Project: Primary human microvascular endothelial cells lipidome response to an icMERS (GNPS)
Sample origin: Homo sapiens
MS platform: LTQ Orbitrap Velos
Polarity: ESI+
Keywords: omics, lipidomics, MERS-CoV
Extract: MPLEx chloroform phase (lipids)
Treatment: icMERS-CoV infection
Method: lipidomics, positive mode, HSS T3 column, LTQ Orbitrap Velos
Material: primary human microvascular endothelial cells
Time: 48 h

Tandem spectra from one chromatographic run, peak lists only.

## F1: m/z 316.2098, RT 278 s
M/Z	rel_int
100.1231	22
102.0749	100
115.0618	2
123.0751	22
128.0725	3
133.1345	2
176.0795	12
184.2101	14
216.0978	76
217.1358	6
226.1906	2
253.2387	4
255.0841	7
256.2308	3
260.1169	6
270.3109	6
271.2561	4
280.1766	2
281.1808	6
284.2669	4
298.2173	17
299.1303	21

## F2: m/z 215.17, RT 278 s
M/Z	rel_int
58.0271	7
74.0828	57
97.1173	100
99.0661	21
101.1409	5
116.1045	8
123.0951	53
126.1197	2
137.1541	6
138.1170	28
139.0620	4
157.0655	15
158.1102	11
159.1603	5
168.1692	4
179.1454	10
181.2250	19
182.1804	5
185.2094	4
187.1956	16
197.1484	38
198.2242	12

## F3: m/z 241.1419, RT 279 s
M/Z	rel_int
97.1004	12
121.1005	12
123.0799	11
123.1161	21
125.0590	19
135.1161	16
139.0721	54
149.1318	18
151.1474	11
153.0538	15
153.0899	12
159.1162	13
165.0899	20
167.0692	13
168.1374	28
177.1265	64
195.1369	17
205.1212	100
209.1497	14
223.1317	61
224.1999	17
241.1429	25

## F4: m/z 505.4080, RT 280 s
M/Z	rel_int
130.1557	100
376.2970	36
433.1999	7
445.2253	3
462.2063	5
475.2292	13
476.2058	8
487.4344	2
488.2802	10

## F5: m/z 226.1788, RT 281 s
M/Z	rel_int
93.0692	2
95.0848	6
97.0641	2
97.1005	4
107.0849	5
110.0958	2
111.0798	3
114.0906	3
121.1005	6
124.1115	3
128.1064	2
138.1272	2
163.1474	31
173.1316	7
180.1739	48
181.1579	16
190.1580	3
191.1423	2
198.1843	21
208.1686	60
209.1525	6
226.1792	100

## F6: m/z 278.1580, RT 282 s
M/Z	rel_int
122.0952	37
129.0901	50
163.1504	38
174.1474	45
178.1209	45
183.1789	39
189.9802	33
192.1578	94
205.1049	43
222.1198	82
260.1226	57
260.1609	100

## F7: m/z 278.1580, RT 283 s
M/Z	rel_int
115.0634	10
124.0931	3
125.0811	16
129.0837	4
136.9941	3
139.1320	4
143.0539	5
152.1970	7
181.2029	7
187.0798	5
192.2223	7
204.1171	24
215.0360	57
220.1052	4
221.0933	7
222.1504	8
234.2686	3
243.0307	30
244.0505	4
250.2959	4
260.1181	100
261.1362	30

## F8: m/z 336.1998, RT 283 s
M/Z	rel_int
97.0421	5
115.0797	16
123.1390	24
139.0779	4
140.1170	4
141.1571	8
169.0656	9
173.1692	10
201.2160	6
243.1717	7
251.2389	5
252.1740	17
261.2310	6
273.2794	4
278.2094	6
283.2104	4
291.2283	8
300.3018	8
301.1350	25
308.2366	6
318.2380	100
319.1558	44

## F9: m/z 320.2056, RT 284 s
M/Z	rel_int
113.0858	17
123.0589	9
125.1570	4
127.0079	10
139.1680	8
141.0626	3
157.0850	6
167.1440	4
169.1510	4
185.0876	21
195.2089	4
227.2498	7
235.1579	7
245.1058	16
263.2486	4
267.2494	6
275.0597	3
284.3238	3
285.1713	39
302.2556	34
303.1692	100
303.7839	5

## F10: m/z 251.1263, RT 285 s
M/Z	rel_int
123.0798	3
149.0591	40
205.1213	66
233.1162	100
251.1250	5

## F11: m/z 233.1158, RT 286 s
M/Z	rel_int
121.0277	3
149.0591	80
205.1213	100
233.1163	44

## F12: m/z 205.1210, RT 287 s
M/Z	rel_int
121.1556	4
123.1284	7
137.1126	7
141.1622	5
147.1342	15
148.1638	5
149.1122	60
150.8825	3
159.0815	18
161.2050	15
163.1705	18
177.0876	33
187.1664	100
188.1581	15

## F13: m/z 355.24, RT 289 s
M/Z	rel_int
165.0877	29
195.0982	100
209.1139	4
241.1400	46
247.1655	3
277.1760	8
285.1660	16
309.2021	4
355.2433	41

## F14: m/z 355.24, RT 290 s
M/Z	rel_int
165.0876	7
195.1032	57
209.1077	3
241.1376	100
247.2255	2
277.2040	12
285.1115	80
309.2029	5
323.1812	4
337.1843	9
338.1833	2

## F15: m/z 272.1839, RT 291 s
M/Z	rel_int
106.9343	8
109.1006	9
111.9270	8
123.1163	78
167.1055	21
195.1368	47
255.1188	11
255.1581	53
256.1718	8
272.1842	100

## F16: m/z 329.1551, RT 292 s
M/Z	rel_int
123.1205	16
137.0448	29
138.0815	6
139.0614	4
165.0028	5
175.0093	3
179.0567	3
181.1007	20
183.0535	25
195.0607	21
197.0880	33
211.2048	4
237.1919	5
239.1027	9
251.0858	10
252.9713	28
255.1562	100
269.2104	9
272.2373	4
283.0687	4
311.1759	25
312.2688	7

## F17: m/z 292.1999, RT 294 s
M/Z	rel_int
113.1356	3
115.1334	4
131.0302	18
145.0760	4
169.1677	12
209.1417	50
210.0954	21
218.1139	8
219.1785	5
221.1832	9
222.1813	7
229.1569	5
232.2873	3
233.1659	4
234.2223	4
235.2205	3
236.1775	3
256.2126	4
257.1755	9
264.0878	3
274.2166	61
275.1110	100

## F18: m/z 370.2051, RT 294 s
M/Z	rel_int
89.0544	6
133.0304	8
177.1093	17
221.0930	5
265.1021	20
352.2065	15
353.1839	100

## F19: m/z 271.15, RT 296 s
M/Z	rel_int
74.0520	26
97.0879	12
99.0631	16
113.0471	100
123.0719	12
137.0675	18
139.1121	28
140.1322	11
141.1553	9
156.1283	34
169.1654	12
171.1597	54
183.1137	15
197.1462	34
211.2054	27
225.1062	35
235.2131	26
239.0496	13
243.3088	11
253.1435	98
254.1526	31
271.1511	16

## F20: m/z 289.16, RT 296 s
M/Z	rel_int
109.0998	23
135.0796	18
137.0953	17
139.0735	14
140.1432	19
149.0592	87
177.8469	13
181.9149	13
189.1277	19
197.0812	23
197.1279	14
201.1291	18
205.1203	41
229.1520	12
233.1138	21
243.1731	46
247.1289	17
247.2945	14
261.1759	16
271.1307	20
271.1669	100
271.1997	16

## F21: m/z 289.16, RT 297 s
M/Z	rel_int
140.1675	4
149.1224	8
161.1680	4
167.2191	7
171.2062	4
201.0628	6
214.9271	5
217.0258	10
229.2341	11
231.1876	9
232.2073	6
233.2665	9
243.2456	17
244.1868	4
247.1589	4
253.2199	4
254.1627	6
257.1856	6
261.1886	16
271.1654	100
272.1677	35
289.1623	31

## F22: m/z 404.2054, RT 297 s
M/Z	rel_int
123.0209	4
137.0164	4
195.2002	5
197.0535	6
198.2068	4
212.1808	4
255.1443	7
256.1497	8
272.1389	4
329.2223	3
330.1829	14
341.1868	5
344.3167	3
346.2743	3
347.2921	3
359.1870	16
369.3091	4
372.2195	3
376.3724	7
385.4060	4
386.3218	34
387.1899	100

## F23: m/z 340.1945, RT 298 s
M/Z	rel_int
98.0958	33
103.8928	26
115.0746	46
133.0846	42
140.1425	100
147.0319	33
218.8452	32
298.8982	31
322.1968	87
322.2339	48

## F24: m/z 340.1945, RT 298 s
M/Z	rel_int
123.0815	6
140.1779	9
156.1811	6
196.1636	6
223.0071	7
226.2516	9
235.0987	7
242.1720	5
250.1524	6
265.1573	11
266.1312	11
270.2351	6
280.1920	13
282.2233	13
283.2376	6
294.3642	6
295.1760	13
304.2731	14
308.2408	24
310.3762	5
322.1765	100
323.2139	54

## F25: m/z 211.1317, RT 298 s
M/Z	rel_int
97.0639	3
107.0849	9
109.0642	5
109.1006	7
111.0797	5
115.0748	5
119.0849	9
121.1005	5
123.0799	13
123.1162	9
133.1007	5
137.0955	8
147.1161	23
151.1111	100
153.0902	7
164.1060	5
165.1266	14
169.1302	3
175.1111	13
193.1215	26
193.1689	5
211.1319	26

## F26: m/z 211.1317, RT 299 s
M/Z	rel_int
109.1025	3
123.1173	3
137.0899	4
147.1331	38
149.1676	3
151.0809	13
153.0689	7
165.1042	8
175.1123	13
193.1489	100

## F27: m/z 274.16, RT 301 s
M/Z	rel_int
101.0591	13
109.0643	7
111.0435	16
111.0798	24
113.0591	39
143.1058	10
147.1160	4
151.1108	5
165.1265	4
169.1214	13
175.1118	6
179.0549	3
183.1373	8
193.1213	58
203.1044	5
211.1322	51
218.1279	49
221.1164	47
232.1322	5
239.1268	100
256.1306	3
257.1375	26

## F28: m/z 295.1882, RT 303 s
M/Z	rel_int
99.0892	11
103.0940	12
107.0979	9
123.0989	39
135.1273	12
139.1051	8
149.1729	16
157.0697	18
159.1185	33
161.1189	20
177.1977	26
179.1181	33
209.1211	12
211.1310	9
219.1727	17
221.2285	14
235.1829	9
237.1394	23
249.1870	9
259.2278	13
277.2044	100
278.1708	9

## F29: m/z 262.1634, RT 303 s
M/Z	rel_int
90.0771	10
102.0547	11
103.9116	10
123.0800	28
135.0800	13
140.0697	11
148.0739	14
149.0589	72
150.0621	21
185.8074	9
188.1051	27
202.1208	28
202.2178	10
204.0999	39
204.1381	16
206.1358	9
216.1465	33
225.9940	11
230.1167	100
244.1432	41
244.1671	17

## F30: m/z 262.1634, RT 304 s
M/Z	rel_int
99.1073	13
113.0542	13
123.1180	7
127.0628	16
149.1302	15
171.1013	7
185.1494	18
188.2068	9
189.2032	7
201.1442	7
202.1272	7
204.2489	12
205.0692	7
216.2142	12
217.2507	31
218.1945	8
227.0323	74
230.2331	23
231.2733	9
234.2280	11
244.1576	76
245.1183	100

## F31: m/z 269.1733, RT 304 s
M/Z	rel_int
109.1031	3
123.1154	6
137.1088	3
138.1096	3
140.1243	4
165.1627	5
167.0286	4
177.1279	3
179.1552	4
181.1667	8
189.1897	5
191.1193	3
195.1106	6
205.1909	13
207.1508	4
209.1264	13
211.2048	3
223.1656	14
233.1601	27
237.2267	3
251.1891	100
252.2242	3

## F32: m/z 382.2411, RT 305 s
M/Z	rel_int
123.0894	7
141.0879	7
150.1359	5
210.2029	4
212.1938	8
226.2243	4
228.1179	5
242.1561	5
294.2697	5
308.3698	9
310.1936	5
322.2516	10
324.2652	9
325.3223	10
336.2771	10
337.2916	9
346.3763	6
347.2938	5
350.3107	16
354.2574	5
364.2449	100
365.2424	31

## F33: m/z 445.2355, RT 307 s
M/Z	rel_int
123.0410	7
137.0567	9
139.0723	7
151.0722	3
179.1039	3
181.0827	27
183.0620	13
195.0984	39
197.0777	4
197.1139	4
237.1451	10
239.1243	16
253.1398	41
255.1189	9
255.1557	3
297.1656	6
311.1813	12
313.1605	24
313.1967	6
371.2028	34
385.2537	7
445.2381	100

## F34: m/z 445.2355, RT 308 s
M/Z	rel_int
123.1476	8
136.9851	16
181.0081	33
183.1255	8
195.0839	74
197.0978	8
237.1939	15
239.1313	15
253.0986	66
255.1098	14
295.2033	7
297.2100	5
311.1712	36
313.1253	56
327.1620	6
371.1746	100
385.3121	29
387.2291	7
415.2584	8
427.2572	18
428.2794	11
429.1452	6

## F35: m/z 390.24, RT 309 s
M/Z	rel_int
223.0984	4
306.1734	100
307.1498	17
362.2204	5
372.2416	7
373.1852	4

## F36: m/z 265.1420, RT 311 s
M/Z	rel_int
109.1006	6
111.0434	4
119.0485	8
121.0277	7
123.0799	7
123.1161	5
129.0542	8
137.0595	4
137.0955	13
149.0591	100
149.0956	6
191.1060	4
192.1008	5
201.1266	4
205.1215	6
207.1368	6
219.1371	35
219.1735	4
233.1500	10
247.1318	14
247.1661	8
265.1391	12

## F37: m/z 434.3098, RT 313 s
M/Z	rel_int
97.1293	4
138.1659	3
149.0789	3
196.1945	5
322.2124	3
334.2495	3
335.3668	5
337.7562	3
350.3903	3
371.2847	8
374.3721	6
376.2935	100
377.0731	5
388.2545	7
389.2804	16
398.4445	5
399.3471	13
402.2539	5
415.4135	8
416.3071	43
417.2314	18
425.4894	9

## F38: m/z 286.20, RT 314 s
M/Z	rel_int
98.0979	2
113.1339	2
138.1822	2
156.1703	4
169.1255	7
170.1699	3
188.2018	2
209.2237	2
211.2207	5
212.2436	3
213.1602	3
222.1875	2
226.1730	4
228.2013	2
229.2674	3
240.1849	14
242.2426	3
250.2796	5
251.1578	14
254.2624	3
268.2297	45
269.2080	100

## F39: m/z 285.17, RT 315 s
M/Z	rel_int
123.1397	6
138.1399	4
139.1639	3
151.0884	6
155.0502	5
167.1740	8
183.1718	6
197.1846	10
207.1765	4
211.1251	6
212.1786	5
221.1415	11
225.2211	8
227.1588	6
229.2054	7
239.1595	60
243.2354	5
249.1294	11
253.2201	6
257.2631	5
267.1314	100
268.1008	12

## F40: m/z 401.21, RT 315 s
M/Z	rel_int
91.0535	3
101.0590	23
111.0434	72
119.0484	44
123.0410	8
129.0540	64
137.0565	4
147.0645	6
181.0824	9
183.0624	5
183.1007	43
195.0983	12
197.0778	4
201.1113	100
253.1399	5
255.1188	7
255.1573	10
269.1342	6
313.1606	11
313.1969	5
327.1759	4
401.2135	23

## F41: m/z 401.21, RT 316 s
M/Z	rel_int
111.1420	3
129.1136	8
181.1902	3
183.1135	5
195.0951	6
197.1958	3
201.1014	89
211.1085	3
253.1336	4
255.1184	8
265.1208	26
269.2409	3
271.1630	3
311.1682	18
313.2230	13
327.2388	8
329.1647	100
341.2667	4
365.2818	3
369.1250	3
383.1963	54
384.2928	3

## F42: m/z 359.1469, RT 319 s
M/Z	rel_int
91.0535	25
275.1778	3
302.1847	100
303.1879	56

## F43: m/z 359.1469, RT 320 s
M/Z	rel_int
91.0977	19
97.0830	9
105.0996	4
109.1197	2
127.0357	23
129.0757	2
145.0720	16
189.0551	2
192.1918	2
219.1316	5
231.1543	5
237.1984	2
249.0795	22
251.0995	69
267.1163	34
271.1441	6
285.2173	3
302.2115	100
303.1987	81
303.8614	3
341.1880	32
342.2470	3

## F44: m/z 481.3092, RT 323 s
M/Z	rel_int
123.0231	19
156.9550	27
181.1892	10
215.1228	11
353.2474	12
365.2391	7
368.3829	15
369.2410	42
387.1802	76
393.2546	15
405.2032	100
407.2874	11
421.1388	24
423.2450	69
424.3549	15
435.4577	7
449.2909	9
462.3358	12
463.3238	92
464.2894	100
472.6658	8
481.3061	35

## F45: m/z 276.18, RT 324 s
M/Z	rel_int
131.1344	12
153.1511	4
171.0935	4
213.1743	4
218.2453	4
219.1370	4
220.0866	10
230.1800	3
234.1557	4
241.1411	13
244.1245	4
248.1608	3
258.2118	22
259.1214	100
276.1783	69

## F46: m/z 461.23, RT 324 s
M/Z	rel_int
123.0410	8
137.0567	10
138.0648	3
139.0723	5
181.0827	16
183.0618	8
195.0983	24
197.0776	10
197.1138	5
209.1137	5
237.1451	10
239.1238	3
253.1396	9
255.1190	44
255.1555	7
269.1346	19
269.1714	4
311.1803	3
313.1605	15
329.1561	15
387.1994	18
461.2317	100

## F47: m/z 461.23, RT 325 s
M/Z	rel_int
137.0145	17
181.1675	17
183.0808	8
195.0603	40
197.0538	24
209.1028	11
237.1060	26
253.1287	25
255.1011	100
269.1222	58
311.2453	11
313.1675	43
327.2205	9
329.1511	49
369.2945	13
387.1694	97
401.3109	9
403.1717	13
405.2521	12
429.2938	21
443.3019	50
444.2360	20

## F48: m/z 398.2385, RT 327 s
M/Z	rel_int
224.2640	7
226.2589	6
228.2122	7
254.2002	7
297.2115	21
309.2705	7
324.3076	7
325.2187	6
338.3844	11
340.3722	11
351.3831	9
352.3441	7
353.3899	11
363.3583	9
366.3301	13
380.2917	100
381.2580	50

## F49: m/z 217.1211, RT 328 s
M/Z	rel_int
95.1149	5
110.9451	4
119.1491	3
122.9356	4
133.0966	3
138.1342	5
142.1730	7
149.0820	12
155.1739	22
157.1538	6
159.1873	16
161.1160	41
170.2191	4
171.1855	5
172.1646	4
173.1011	36
175.1943	49
181.2027	3
187.0864	4
189.1310	83
199.1092	100
200.1866	17

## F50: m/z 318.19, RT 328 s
M/Z	rel_int
97.1222	11
99.0740	14
101.0622	6
109.0652	9
111.1499	7
113.0520	25
123.0632	11
125.1506	7
127.1085	10
137.0605	8
155.1297	6
157.0510	17
169.0858	10
171.0092	8
183.0650	8
242.9854	8
255.2392	14
273.2182	5
283.0756	38
286.1528	5
300.2892	42
301.1655	100

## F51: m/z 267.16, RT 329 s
M/Z	rel_int
113.0587	4
119.0690	4
121.0857	9
123.1094	20
127.1535	8
139.0825	6
151.1752	4
165.1689	4
166.9769	6
169.0724	16
179.1765	4
193.1708	6
197.1467	6
203.1776	6
207.1109	8
209.1831	17
221.1683	12
225.1497	6
231.1710	17
235.1501	4
239.2389	4
249.1449	100

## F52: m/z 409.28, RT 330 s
M/Z	rel_int
123.1264	7
138.1064	5
221.2615	7
277.3062	7
292.2010	9
293.2555	21
308.2057	5
309.2758	11
333.2333	7
335.2923	6
336.2162	8
349.2450	14
351.2568	9
352.3162	8
353.1808	4
363.0342	6
364.2564	5
373.2854	6
377.3634	6
391.3044	54
392.2684	100
394.2464	5

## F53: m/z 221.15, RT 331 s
M/Z	rel_int
99.0473	48
109.1336	4
111.1434	2
119.1172	3
121.1363	4
123.1587	5
125.1499	3
133.1438	3
137.1653	3
147.1578	2
149.1147	8
151.1825	9
159.1394	2
161.1205	34
163.1106	18
165.0644	24
175.0721	12
179.1760	26
193.0783	10
203.1406	100
204.1977	2

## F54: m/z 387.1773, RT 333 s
M/Z	rel_int
97.0199	4
105.0510	100
109.0725	3
119.1015	6
126.9796	17
137.0374	3
145.0460	6
197.1475	3
203.1251	2
233.0623	6
245.1613	3
255.1310	7
263.0536	14
265.0691	9
281.0831	48
313.1810	6
327.2017	7
331.1343	63
369.1628	7

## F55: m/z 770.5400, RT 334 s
M/Z	rel_int
376.4291	12
377.4147	17
378.3524	10
393.3421	22
394.3394	61
395.2921	100
411.3026	13
436.0633	12
564.8045	8
610.9610	8
629.7308	25
687.1017	8
697.7336	15
717.8246	9
729.3140	8
735.4339	33
739.8071	9
741.4631	11
752.6156	69
753.5717	77
754.5894	12
761.9678	14

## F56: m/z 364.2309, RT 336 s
M/Z	rel_int
111.1204	3
113.0048	11
140.1574	6
155.1550	3
224.1972	3
236.2869	3
250.0814	3
291.2562	3
292.2615	7
301.2521	3
304.2398	7
306.2136	5
307.1967	8
308.1523	11
318.2885	5
319.1775	5
320.2273	3
329.2888	3
332.2317	6
346.2068	100
347.1663	19
364.2352	59

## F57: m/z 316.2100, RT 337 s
M/Z	rel_int
102.1080	100
123.0979	15
128.0672	2
176.2093	5
216.1123	40
255.1204	5
260.2945	4
281.1216	4
298.2502	7
299.1323	15

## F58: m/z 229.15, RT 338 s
M/Z	rel_int
70.0583	11
96.0940	100
113.1443	2
114.0569	4
116.1291	2
151.1650	3
155.1647	5
156.0852	56
169.1400	81
173.0971	3
183.2143	8
187.1275	2
193.2278	8
194.2278	4
201.1891	4
211.1752	18
212.1528	7
229.1532	3

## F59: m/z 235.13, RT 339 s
M/Z	rel_int
113.0656	50
119.0896	2
123.1021	6
135.0917	5
137.1422	2
149.0809	3
165.1810	2
167.0743	41
175.1203	8
177.1283	8
179.1188	10
189.1616	13
191.1579	4
193.1418	8
207.1327	5
217.0913	100
218.0958	3

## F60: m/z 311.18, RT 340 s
M/Z	rel_int
99.0978	5
123.1443	9
137.1115	4
138.1815	4
153.1971	4
155.1592	4
183.1247	5
185.2105	4
193.0845	5
195.1319	11
223.1890	5
237.1306	12
251.1595	8
253.1790	12
254.2937	5
255.1380	14
265.2069	8
275.1885	10
279.2411	4
283.1651	5
293.1623	100
294.2617	7

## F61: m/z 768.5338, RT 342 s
M/Z	rel_int
308.2162	7
375.1927	3
376.3477	20
377.2131	4
392.3377	39
393.3197	100
393.9622	3
649.4294	3
668.4592	3
710.4680	3
724.6147	3
725.7120	2
750.6094	15
751.6564	22

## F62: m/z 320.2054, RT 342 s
M/Z	rel_int
97.0813	7
99.1216	5
109.1264	3
113.0499	9
125.1545	3
127.1503	9
139.1194	6
155.1945	3
157.1730	4
167.1911	6
185.1646	16
195.1381	4
227.2204	11
235.1687	5
245.1426	21
267.2881	4
285.0807	34
302.2310	26
303.1782	100

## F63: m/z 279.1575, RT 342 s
M/Z	rel_int
107.0846	2
109.1003	4
121.1006	5
123.0796	6
123.1156	3
125.0960	4
137.0954	6
139.0751	3
139.1107	3
149.0227	100
149.0591	19
149.0953	3
151.1105	3
163.1114	5
203.1424	3
221.1140	3
221.1533	5
233.1524	8
261.1464	9
261.1814	3
261.2202	4
279.1560	20
